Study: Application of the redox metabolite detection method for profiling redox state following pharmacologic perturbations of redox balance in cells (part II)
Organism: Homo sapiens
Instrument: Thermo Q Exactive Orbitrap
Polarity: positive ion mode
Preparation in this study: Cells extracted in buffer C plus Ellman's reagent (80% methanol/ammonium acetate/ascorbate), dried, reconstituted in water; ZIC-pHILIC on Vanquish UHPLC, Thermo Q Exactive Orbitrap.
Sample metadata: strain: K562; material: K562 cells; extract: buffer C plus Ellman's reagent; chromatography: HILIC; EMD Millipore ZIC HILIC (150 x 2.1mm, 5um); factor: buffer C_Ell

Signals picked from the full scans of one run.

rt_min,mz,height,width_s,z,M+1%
10.74,260.196,8.4e4,15,-,-
10.74,141.018,8.3e4,52,-,-
10.74,205.086,6.8e4,28,-,-
10.74,319.160,6.3e4,9,-,-
10.74,494.937,5.9e4,9,-,-
10.78,262.103,4.7e5,35,-,-
10.78,271.041,3.5e5,13,-,-
10.78,192.050,2.9e5,28,-,-
10.78,192.987,2.4e5,13,-,-
10.78,134.027,2.0e5,11,-,-
10.78,207.005,1.8e5,11,-,-
10.78,667.121,1.4e5,15,-,-
10.78,278.994,1.3e5,13,-,-
10.78,184.090,1.0e5,9,-,-
10.78,244.092,9.8e4,13,-,-
10.78,74.060,9.8e4,39,-,-
10.78,416.872,8.9e4,15,-,-
10.78,400.900,8.1e4,11,-,-
10.78,550.821,7.8e4,13,-,-
10.78,200.032,6.8e4,11,-,-
10.78,214.047,6.4e4,22,-,-
10.78,150.112,5.6e4,30,-,-
10.81,181.071,1.0e6,11,-,-
10.81,171.005,5.5e5,11,-,-
10.81,109.028,5.4e5,13,-,-
10.81,184.082,4.9e5,22,-,-
10.81,170.058,2.9e5,30,-,-
10.81,240.026,2.8e5,11,-,-
10.81,233.113,1.7e5,11,-,-
10.81,339.344,1.5e5,207,-,-
10.81,231.061,1.2e5,13,-,-
10.81,305.108,9.5e4,9,-,-
10.81,786.598,9.4e4,39,-,-
10.81,142.050,8.9e4,9,-,-
10.81,298.992,8.6e4,13,-,-
10.81,190.034,8.2e4,17,-,-
10.81,113.107,7.3e4,139,-,-
10.81,350.071,7.2e4,15,-,-
10.85,261.036,9.3e5,11,-,-
10.85,120.065,5.6e5,19,-,-
10.85,741.903,5.3e5,19,-,-
10.85,389.131,4.7e5,11,-,-
10.85,132.065,3.8e5,52,-,-
10.85,225.016,3.4e5,11,-,-
10.85,133.061,2.7e5,15,-,-
10.85,730.069,2.7e5,9,-,-
10.85,398.168,2.5e5,28,-,-
10.85,127.039,2.5e5,13,-,-
10.85,210.061,2.3e5,28,-,-
10.85,854.120,2.2e5,13,-,-
10.85,174.039,2.2e5,26,-,-
10.85,226.180,2.1e5,241,-,-
10.85,313.029,2.1e5,17,-,-
10.85,145.049,2.0e5,19,-,-
10.85,747.907,1.9e5,30,-,-
10.85,226.128,1.7e5,17,-,-
10.85,839.877,1.5e5,9,-,-
10.85,248.031,1.4e5,11,-,-
10.85,132.102,1.4e5,82,-,-
10.85,156.042,1.4e5,11,-,-
10.85,551.966,1.4e5,9,-,-
10.85,163.060,1.3e5,11,-,-
10.85,81.033,1.3e5,11,-,-
10.85,308.090,1.2e5,14,-,-
10.85,86.060,1.2e5,115,-,-
10.85,316.994,1.1e5,11,-,-
10.85,158.096,1.1e5,226,-,-
10.85,125.071,1.0e5,37,-,-
10.85,139.050,9.1e4,156,-,-
10.85,451.166,9.1e4,11,-,-
10.85,414.971,8.9e4,9,-,-
10.85,304.161,8.6e4,9,-,-
10.85,184.100,7.0e4,11,-,-
10.85,158.081,6.0e4,11,-,-
10.88,447.067,4.9e5,13,-,-
10.88,184.065,4.8e5,15,-,-
10.88,137.065,4.2e5,17,-,-
10.88,260.043,3.4e5,11,-,-
10.88,247.047,3.0e5,15,-,-
10.88,324.058,2.9e5,15,-,-
10.88,772.486,2.2e5,9,-,-
10.88,768.030,1.9e5,11,-,-
10.88,277.055,1.8e5,13,-,-
10.88,346.124,1.7e5,19,-,-
10.88,368.063,1.7e5,19,-,-
10.88,212.084,1.7e5,19,-,-
10.88,237.015,1.6e5,15,-,-
10.88,322.112,1.3e5,17,-,-
10.88,137.059,1.3e5,19,-,-
10.88,184.139,1.2e5,9,-,-
10.88,150.055,1.2e5,11,-,-
10.88,295.149,1.2e5,9,-,-
10.88,283.068,1.1e5,9,-,-
10.88,301.070,1.1e5,11,-,-
10.88,374.155,1.0e5,15,-,-
10.88,213.094,9.5e4,17,-,-
10.88,647.935,9.0e4,9,-,-
10.88,205.154,9.0e4,11,-,-
10.88,148.080,8.9e4,39,-,-
10.88,291.047,8.4e4,13,-,-
